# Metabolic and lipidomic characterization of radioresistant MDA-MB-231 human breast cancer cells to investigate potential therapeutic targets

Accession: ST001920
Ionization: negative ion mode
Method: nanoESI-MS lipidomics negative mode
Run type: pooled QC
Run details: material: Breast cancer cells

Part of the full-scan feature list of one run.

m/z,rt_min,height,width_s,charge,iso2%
584.5,0.03,1.5e4,5,-,-
759.9,0.03,1.0e4,5,-,-
536.4,0.03,8.2e3,2,-,-
586.0,0.03,8.7e3,3,-,-
565.1,0.04,1.5e4,2,-,-
787.9,0.04,9.6e3,2,-,-
788.1,0.06,1.1e4,3,-,-
885.7,0.06,8.0e3,2,-,-
564.9,0.07,1.4e4,1,-,-
564.0,0.07,1.4e4,14,-,-
582.6,0.07,7.6e3,11,-,-
586.9,0.07,9.5e3,5,-,-
582.3,0.07,7.4e3,5,-,-
536.2,0.08,1.1e4,9,-,-
584.6,0.09,1.5e4,6,-,-
565.0,0.09,1.4e4,5,-,-
535.2,0.09,1.2e4,8,-,-
594.2,0.09,1.1e4,4,-,-
785.4,0.10,9.2e3,5,-,-
566.3,0.10,1.1e4,2,-,-
565.0,0.11,1.5e4,8,-,-
594.4,0.11,1.1e4,1,-,-
562.2,0.11,1.4e4,8,-,-
608.6,0.12,7.8e3,8,-,-
760.3,0.12,1.1e4,3,1,-
585.0,0.12,1.6e4,6,-,-
787.2,0.12,8.3e3,4,-,-
584.0,0.13,8.0e3,4,-,-
537.2,0.13,1.5e4,2,-,-
786.3,0.13,1.2e4,1,-,-
594.2,0.13,1.2e4,7,-,-
788.5,0.14,1.3e4,5,1,-
596.2,0.14,7.9e3,9,-,-
562.5,0.14,1.3e4,2,-,-
885.6,0.14,1.2e4,7,1,-
759.8,0.14,8.2e3,2,-,-
536.6,0.15,1.1e4,2,-,-
586.0,0.15,1.0e4,5,-,-
535.9,0.15,8.5e3,5,-,-
747.6,0.15,9.0e3,5,-,-
565.8,0.15,8.2e3,2,-,-
584.8,0.16,1.7e4,12,-,-
585.7,0.16,1.2e4,8,-,-
561.4,0.16,8.5e3,9,-,-
788.3,0.16,1.2e4,9,-,-
587.3,0.16,9.0e3,2,-,-
583.0,0.16,7.5e3,13,-,-
584.4,0.17,1.3e4,5,-,-
562.9,0.17,2.1e4,3,-,-
785.8,0.17,1.3e4,4,-,-
885.7,0.18,1.0e4,1,-,-
561.9,0.18,1.1e4,4,-,-
608.5,0.19,7.8e3,22,-,-
785.3,0.19,9.4e3,2,-,-
760.3,0.19,9.4e3,8,-,-
565.1,0.19,1.5e4,6,-,-
562.0,0.19,1.1e4,10,-,-
564.2,0.20,1.6e4,9,-,-
535.1,0.20,1.2e4,11,-,-
564.6,0.20,8.3e3,1,-,-
585.6,0.20,8.1e3,2,-,-
565.8,0.20,7.6e3,6,-,-
594.2,0.20,1.2e4,3,1,-
887.8,0.21,8.6e3,1,-,-
616.0,0.21,7.9e3,13,-,-
885.6,0.21,1.1e4,2,-,-
587.0,0.21,1.1e4,11,-,-
785.9,0.21,1.4e4,5,-,-
534.8,0.21,9.8e3,3,-,-
536.3,0.21,8.5e3,5,-,-
563.2,0.22,2.1e4,5,-,-
562.1,0.22,1.4e4,11,-,-
760.5,0.22,8.9e3,3,-,-
747.6,0.22,8.2e3,6,-,-
584.5,0.23,1.3e4,2,-,-
594.1,0.23,1.2e4,5,-,-
578.1,0.23,8.4e3,9,1,-
509.1,0.23,7.5e3,10,1,-
887.6,0.23,7.4e3,10,1,-
564.8,0.23,1.3e4,2,-,-
538.1,0.24,7.6e3,7,-,-
535.9,0.24,7.4e3,3,-,-
566.1,0.24,9.8e3,9,-,-
560.6,0.24,7.6e3,3,-,-
788.5,0.25,1.2e4,4,-,-
885.6,0.25,1.0e4,3,1,-
558.9,0.25,8.4e3,14,-,-
807.8,0.25,8.1e3,3,-,-
584.9,0.25,1.7e4,11,-,-
787.0,0.26,9.0e3,3,-,-
595.2,0.26,7.8e3,4,-,-
560.9,0.26,8.8e3,10,-,-
608.6,0.26,7.8e3,18,-,-
535.3,0.26,1.1e4,3,-,-
885.6,0.26,1.1e4,4,-,-
563.2,0.27,2.0e4,2,-,-
537.0,0.27,1.6e4,9,-,-
786.1,0.27,1.4e4,16,-,-
760.1,0.27,9.9e3,7,1,-
566.3,0.27,7.4e3,2,-,-
559.0,0.27,7.7e3,7,-,-
585.2,0.27,1.4e4,1,-,-
610.3,0.28,7.7e3,22,-,-
787.0,0.28,1.2e4,8,-,-
788.8,0.28,9.8e3,2,-,-
787.9,0.29,1.2e4,4,-,-
747.6,0.29,8.6e3,9,1,-
565.0,0.29,1.3e4,9,-,-
587.0,0.29,1.0e4,6,-,-
566.0,0.29,9.6e3,1,-,-
586.0,0.29,9.4e3,21,-,-
759.5,0.29,7.5e3,5,-,-
786.4,0.29,1.4e4,4,-,-
562.3,0.30,8.8e3,2,-,-
788.4,0.30,1.3e4,5,1,-
611.0,0.30,7.8e3,10,-,-
760.0,0.30,9.5e3,5,-,-
563.0,0.31,2.1e4,12,-,-
785.7,0.31,1.4e4,6,-,-
566.1,0.31,8.5e3,5,-,-
535.9,0.31,7.9e3,6,-,-
536.1,0.31,1.1e4,10,-,-
564.6,0.31,9.5e3,1,-,-
565.1,0.31,1.4e4,9,-,-
608.7,0.31,8.5e3,19,-,-
534.4,0.32,7.6e3,2,-,-
616.0,0.32,7.4e3,4,-,-
788.3,0.32,1.2e4,12,-,-
594.2,0.32,1.2e4,4,-,-
807.5,0.32,8.0e3,4,-,-
537.3,0.33,1.3e4,1,-,-
535.4,0.33,9.1e3,1,-,-
562.6,0.33,1.5e4,1,-,-
583.0,0.33,7.8e3,8,-,-
787.9,0.34,1.1e4,9,-,-
747.6,0.34,9.8e3,4,1,-
537.0,0.34,1.6e4,5,-,-
788.6,0.34,1.2e4,4,-,-
534.7,0.34,8.3e3,3,-,-
807.7,0.34,7.6e3,24,-,-
564.1,0.34,1.5e4,21,-,-
885.6,0.34,1.2e4,5,-,-
785.1,0.34,7.4e3,2,-,-
786.0,0.35,1.4e4,4,-,-
561.6,0.35,9.4e3,17,-,-
586.6,0.35,8.6e3,1,-,-
535.9,0.36,7.8e3,6,-,-
562.5,0.36,1.3e4,1,-,-
585.7,0.36,1.1e4,9,-,-
747.6,0.36,7.7e3,4,-,-
585.1,0.36,1.4e4,1,-,-
584.5,0.36,1.4e4,7,-,-
563.7,0.36,1.3e4,5,-,-
536.6,0.36,1.0e4,1,-,-
566.1,0.36,9.5e3,5,-,-
596.2,0.36,7.4e3,9,-,-
566.5,0.36,7.9e3,1,-,-
568.2,0.36,7.7e3,5,1,26
587.0,0.37,9.8e3,7,1,-
760.0,0.37,9.0e3,4,-,-
885.6,0.38,1.2e4,12,-,-
561.3,0.38,9.4e3,5,-,-
539.0,0.38,7.4e3,9,-,-
535.1,0.38,1.1e4,5,-,-
536.3,0.38,1.1e4,13,-,-
583.5,0.38,7.6e3,8,-,-
585.1,0.39,1.6e4,8,-,-
584.7,0.39,1.5e4,1,-,-
594.1,0.40,1.2e4,4,-,-
562.5,0.40,1.5e4,2,-,-
537.0,0.41,1.6e4,7,-,-
586.6,0.41,8.3e3,3,-,-
586.8,0.41,1.2e4,9,-,-
583.1,0.41,7.6e3,11,-,-
563.3,0.42,1.9e4,2,-,-
566.0,0.42,8.8e3,7,-,-
863.6,0.42,7.5e3,5,1,-
788.4,0.42,1.3e4,4,-,-
747.6,0.42,8.7e3,4,-,-
610.9,0.42,7.5e3,5,-,-
760.3,0.43,1.1e4,11,1,-
759.8,0.43,9.0e3,3,1,-
559.1,0.43,8.7e3,2,-,-
785.4,0.43,1.0e4,6,-,-
534.7,0.43,7.6e3,1,-,-
562.3,0.43,9.6e3,2,-,-
786.1,0.43,1.4e4,11,1,-
564.2,0.43,1.4e4,14,-,-
561.1,0.44,9.8e3,20,-,-
885.7,0.44,1.0e4,1,-,-
539.3,0.44,7.5e3,4,-,-
562.5,0.45,1.4e4,4,-,-
535.1,0.45,1.3e4,10,-,-
564.7,0.45,1.2e4,2,-,-
563.0,0.45,2.2e4,5,-,-
564.4,0.45,1.3e4,8,-,-
607.1,0.45,8.0e3,6,-,-
808.0,0.46,8.1e3,14,-,-
585.1,0.46,1.6e4,4,1,-
558.9,0.46,8.6e3,9,-,-
593.9,0.47,9.2e3,3,-,-
583.7,0.47,7.4e3,4,-,-
562.0,0.47,1.0e4,13,-,-
537.1,0.47,1.5e4,5,-,-
534.9,0.47,1.1e4,5,-,-
586.9,0.47,1.0e4,13,-,-
564.0,0.48,1.5e4,2,-,-
584.8,0.48,1.6e4,9,-,-
786.3,0.48,1.4e4,2,-,-
608.8,0.48,9.3e3,4,-,-
759.7,0.48,8.9e3,3,-,-
584.0,0.49,9.6e3,8,-,-
565.5,0.49,7.6e3,1,-,-
563.1,0.49,2.1e4,4,-,-
786.1,0.49,1.5e4,15,-,-
564.7,0.49,1.1e4,1,-,-
610.4,0.49,7.6e3,18,-,-
584.1,0.50,1.0e4,5,-,-
565.0,0.50,1.4e4,16,-,-
566.1,0.50,1.1e4,7,-,-
562.2,0.50,1.0e4,2,-,-
536.1,0.50,9.3e3,7,-,-
747.6,0.50,8.9e3,14,-,-
887.7,0.51,8.1e3,4,-,-
786.0,0.51,1.5e4,7,-,-
585.3,0.51,1.3e4,1,-,-
586.8,0.51,1.0e4,8,-,-
565.3,0.51,1.2e4,1,-,-
558.7,0.52,7.6e3,3,-,-
561.7,0.53,8.3e3,6,-,-
747.5,0.53,7.6e3,3,-,-
788.4,0.53,1.2e4,6,-,-
563.9,0.53,1.3e4,7,-,-
594.2,0.53,1.2e4,9,-,-
611.0,0.53,7.4e3,2,-,-
562.8,0.53,1.8e4,5,-,-
885.6,0.53,1.0e4,6,-,-
616.0,0.53,7.4e3,6,-,-
807.8,0.54,7.5e3,10,-,-
565.3,0.54,1.2e4,1,-,-
594.2,0.54,1.3e4,4,-,-
788.3,0.55,1.4e4,10,-,-
787.5,0.55,1.0e4,14,-,-
566.0,0.55,1.0e4,4,-,-
760.2,0.55,1.0e4,7,-,-
563.1,0.55,2.0e4,7,-,-
584.9,0.55,1.7e4,13,-,-
587.1,0.55,9.6e3,5,-,-
559.2,0.55,7.7e3,6,-,-
558.8,0.55,7.9e3,6,-,-
610.8,0.55,7.6e3,4,-,-
608.6,0.55,8.2e3,4,-,-
561.6,0.56,9.8e3,24,-,-
595.1,0.56,8.5e3,11,-,-
536.8,0.56,1.5e4,3,-,-
788.4,0.56,1.3e4,8,-,-
786.4,0.56,1.3e4,2,-,-
787.8,0.56,8.8e3,6,-,-
610.3,0.56,7.9e3,16,-,-
537.3,0.57,1.4e4,1,-,-
886.6,0.57,7.5e3,7,-,-
807.6,0.57,7.6e3,13,-,-
787.0,0.57,1.0e4,8,-,-
584.2,0.58,9.8e3,2,-,-
760.5,0.58,1.0e4,4,-,-
537.1,0.58,1.6e4,11,-,-
566.1,0.58,9.5e3,4,-,-
786.8,0.58,1.1e4,2,-,-
787.1,0.58,9.5e3,3,-,-
565.3,0.59,1.3e4,2,-,-
535.4,0.59,9.6e3,2,-,-
609.0,0.59,8.4e3,12,-,-
536.1,0.60,9.3e3,10,-,-
786.4,0.60,1.4e4,4,-,-
583.0,0.60,7.6e3,13,-,-
608.3,0.61,7.4e3,5,-,-
536.6,0.61,1.2e4,2,-,-
536.0,0.61,7.5e3,4,-,-
563.1,0.61,2.0e4,2,-,-
785.9,0.61,1.4e4,6,-,-
584.3,0.61,1.2e4,2,-,-
562.3,0.61,9.1e3,5,-,-
616.1,0.61,7.9e3,8,-,-
585.6,0.62,1.2e4,6,-,-
885.6,0.62,1.2e4,9,-,-
594.3,0.62,1.1e4,1,-,-
561.7,0.62,7.6e3,4,-,-
535.0,0.62,1.3e4,9,-,-
594.2,0.62,1.2e4,7,1,-
535.8,0.62,8.2e3,5,-,-
566.2,0.62,9.0e3,2,-,-
608.2,0.62,7.5e3,11,-,-
596.2,0.62,7.5e3,9,-,-
785.3,0.63,8.1e3,3,-,-
563.7,0.63,1.1e4,2,-,-
565.7,0.64,8.1e3,4,-,-
585.9,0.64,9.5e3,15,-,-
585.9,0.64,9.0e3,13,-,-
536.1,0.64,8.7e3,17,-,-
563.0,0.64,2.1e4,5,-,-
785.9,0.65,1.4e4,5,-,-
586.4,0.65,8.2e3,6,-,-
760.2,0.65,9.0e3,6,-,-
747.7,0.65,7.5e3,3,-,-
887.7,0.66,8.4e3,5,1,-
583.8,0.66,8.0e3,5,-,-
608.6,0.66,7.9e3,25,-,-
558.9,0.66,7.4e3,7,-,-
596.2,0.66,8.7e3,9,-,-
537.0,0.67,1.5e4,9,-,-
561.3,0.67,8.7e3,13,-,-
564.1,0.67,1.4e4,10,-,-
788.5,0.67,1.4e4,6,1,-
787.0,0.67,1.1e4,8,-,-
535.3,0.67,9.9e3,4,-,-
565.0,0.68,1.5e4,11,-,-
566.1,0.68,9.8e3,8,-,-
536.0,0.68,8.2e3,1,-,-
585.0,0.68,1.7e4,9,-,-
786.9,0.68,8.6e3,3,-,-
760.7,0.68,8.5e3,3,-,-
539.3,0.68,8.2e3,1,-,-
785.3,0.68,1.1e4,4,-,-
583.8,0.68,7.4e3,6,-,-
594.2,0.69,1.1e4,3,-,-
587.0,0.69,9.3e3,5,-,-
610.2,0.69,7.7e3,8,-,-
584.4,0.69,1.3e4,3,-,-
561.2,0.69,9.6e3,7,-,-
561.9,0.69,9.3e3,18,-,-
818.5,0.69,7.4e3,3,1,-
586.8,0.69,8.5e3,2,-,-
788.4,0.70,1.3e4,5,1,-
562.5,0.70,1.6e4,2,-,-
584.4,0.70,1.2e4,5,-,-
563.9,0.70,1.3e4,8,-,-
535.0,0.70,1.1e4,4,-,-
760.3,0.70,9.9e3,8,-,-
536.3,0.70,8.4e3,2,-,-
807.8,0.71,7.5e3,18,-,-
787.8,0.72,9.7e3,7,-,-
559.0,0.72,8.7e3,10,-,-
587.2,0.72,8.5e3,5,-,-
885.6,0.72,9.5e3,5,-,-
747.5,0.72,7.7e3,3,-,-
786.7,0.72,1.1e4,3,-,-
582.6,0.73,9.6e3,12,-,-
584.0,0.73,8.6e3,2,-,-
595.3,0.73,7.8e3,5,-,-
537.0,0.73,1.6e4,11,1,-
788.7,0.73,9.8e3,2,-,-
564.7,0.73,1.1e4,6,-,-
563.1,0.73,2.1e4,6,-,-
586.7,0.73,1.0e4,5,1,-
565.3,0.74,1.3e4,1,-,-
759.8,0.74,1.1e4,4,-,-
558.9,0.74,8.1e3,12,-,-
610.5,0.74,7.4e3,3,-,-
786.5,0.74,1.3e4,6,1,-
586.0,0.74,9.4e3,13,-,-
561.2,0.74,8.9e3,6,-,-
536.3,0.74,7.6e3,2,-,-
562.1,0.75,9.5e3,14,-,-
563.0,0.76,2.2e4,8,-,-
584.6,0.76,1.8e4,9,-,-
562.5,0.76,1.2e4,1,-,-
788.2,0.76,1.1e4,8,-,-
760.0,0.76,9.8e3,7,-,-
561.7,0.76,7.5e3,1,-,-
786.1,0.76,1.5e4,5,-,-
608.8,0.76,8.3e3,13,-,-
563.3,0.77,1.9e4,1,-,-
594.2,0.77,1.1e4,2,-,-
787.1,0.77,1.0e4,12,-,-
566.3,0.77,9.0e3,2,1,-
585.1,0.77,1.8e4,5,-,-
594.1,0.78,1.1e4,1,-,-
564.0,0.78,1.5e4,6,-,-
565.2,0.78,1.5e4,3,-,-
761.2,0.78,7.7e3,10,1,-
565.4,0.78,1.2e4,1,-,-
584.4,0.78,9.7e3,3,-,-
586.7,0.78,8.0e3,1,-,-
584.0,0.78,7.9e3,7,-,-
560.9,0.79,8.6e3,4,-,-
538.1,0.79,7.5e3,6,-,-
785.7,0.79,1.3e4,3,-,-
535.8,0.79,8.9e3,9,-,-
586.9,0.79,9.5e3,4,-,-
616.2,0.79,7.5e3,5,-,-
785.4,0.80,8.9e3,2,-,-
582.5,0.80,7.4e3,10,-,-
562.4,0.80,1.3e4,2,-,-
558.9,0.80,8.6e3,16,-,-
760.1,0.80,8.9e3,2,-,-
610.9,0.80,7.7e3,8,-,-
610.4,0.81,8.0e3,5,-,-
537.6,0.81,7.8e3,1,-,-
885.6,0.81,1.0e4,5,-,-
747.6,0.81,8.9e3,7,-,-
